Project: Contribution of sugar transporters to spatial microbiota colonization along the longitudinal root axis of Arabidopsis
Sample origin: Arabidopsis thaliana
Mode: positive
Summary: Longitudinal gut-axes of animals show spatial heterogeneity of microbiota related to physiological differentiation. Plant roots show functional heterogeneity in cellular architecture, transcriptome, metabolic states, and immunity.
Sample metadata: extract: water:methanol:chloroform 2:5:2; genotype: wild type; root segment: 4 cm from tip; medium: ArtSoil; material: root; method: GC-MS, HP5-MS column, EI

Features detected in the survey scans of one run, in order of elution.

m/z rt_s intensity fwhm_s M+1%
327.109 922 3.5e3 2 24
384.131 922 2.8e3 2 20
174.110 923 3.1e3 2 -
204.098 923 1.5e4 2 -
117.069 924 4.1e3 2 -
189.075 925 1.4e4 2 24
129.071 925 1.3e4 2 -
117.036 925 9.7e3 2 12
103.056 925 9.4e3 2 12
229.106 925 6.1e3 2 -
129.036 925 5.1e3 3 -
133.046 925 5.1e3 2 -
130.057 925 3.8e3 1 -
291.124 925 3.7e3 2 -
245.101 925 3.6e3 2 -
89.041 925 3.6e3 3 14
406.179 925 2.8e3 2 -
278.145 925 2.6e3 2 -
169.067 925 2.4e3 2 20
157.067 926 1.3e4 2 16
433.169 926 1.3e4 2 43
359.150 926 1.2e4 2 31
277.146 926 9.0e3 2 -
435.180 926 8.8e3 2 34
331.155 926 7.9e3 2 37
191.089 926 7.6e3 2 20
143.052 926 6.6e3 2 -
405.173 926 2.6e3 2 -
133.014 926 4.7e3 2 -
345.133 926 4.4e3 2 -
297.132 927 1.4e4 2 24
221.084 928 2.2e4 2 24
295.101 928 1.1e4 2 33
207.032 928 9.7e3 2 -
281.050 928 9.5e3 2 -
369.120 928 5.3e3 2 -
355.068 928 3.8e3 2 36
208.032 928 2.6e3 2 -
131.071 928 3.3e3 1 -
282.050 928 2.7e3 2 -
140.032 928 3.1e3 2 -
246.110 928 3.0e3 2 -
111.111 930 2.9e3 2 -
91.054 930 2.8e3 2 -
201.129 931 2.1e4 2 20
143.052 931 1.9e4 2 12
185.098 931 1.8e4 2 18
69.069 931 1.7e4 2 -
285.222 931 1.5e4 2 23
95.085 931 1.4e4 2 -
81.069 931 1.4e4 2 -
61.011 931 1.4e4 2 -
98.072 931 1.2e4 2 -
269.191 931 1.1e4 2 22
116.029 931 1.1e4 2 -
243.175 931 1.0e4 1 24
83.085 931 1.0e4 2 -
72.039 931 1.0e4 2 -
171.083 931 9.9e3 2 -
187.113 931 8.8e3 2 -
269.260 931 8.7e3 2 -
257.191 931 8.7e3 2 24
111.080 931 7.7e3 2 -
159.083 931 7.3e3 2 19
97.064 931 6.1e3 2 -
227.144 931 6.0e3 2 -
97.099 931 6.0e3 2 -
69.031 931 6.0e3 2 -
85.047 931 5.8e3 2 -
271.206 931 5.1e3 2 26
213.129 931 4.9e3 2 -
109.101 931 4.9e3 2 -
173.098 931 4.8e3 2 -
99.064 931 4.7e3 2 -
299.238 931 4.1e3 2 32
199.114 931 4.0e3 1 15
112.087 931 3.9e3 2 -
195.172 931 3.8e3 2 -
172.092 931 3.7e3 2 -
283.207 931 3.6e3 2 24
188.117 931 3.2e3 2 -
107.084 931 2.9e3 2 -
270.191 931 2.8e3 2 -
121.100 931 2.7e3 2 15
255.176 931 2.6e3 2 -
70.074 931 2.6e3 2 -
216.086 931 2.6e3 3 -
134.057 931 2.6e3 1 -
67.054 931 1.4e4 2 -
133.064 931 1.3e4 1 -
229.159 931 9.2e3 2 -
215.145 931 5.5e3 2 -
157.068 931 4.8e3 2 -
89.041 931 4.6e3 2 -
84.056 931 4.5e3 2 -
93.069 931 4.4e3 2 -
241.161 931 4.2e3 2 -
105.035 931 3.8e3 2 -
83.049 931 3.6e3 2 -
71.085 931 2.7e3 2 -
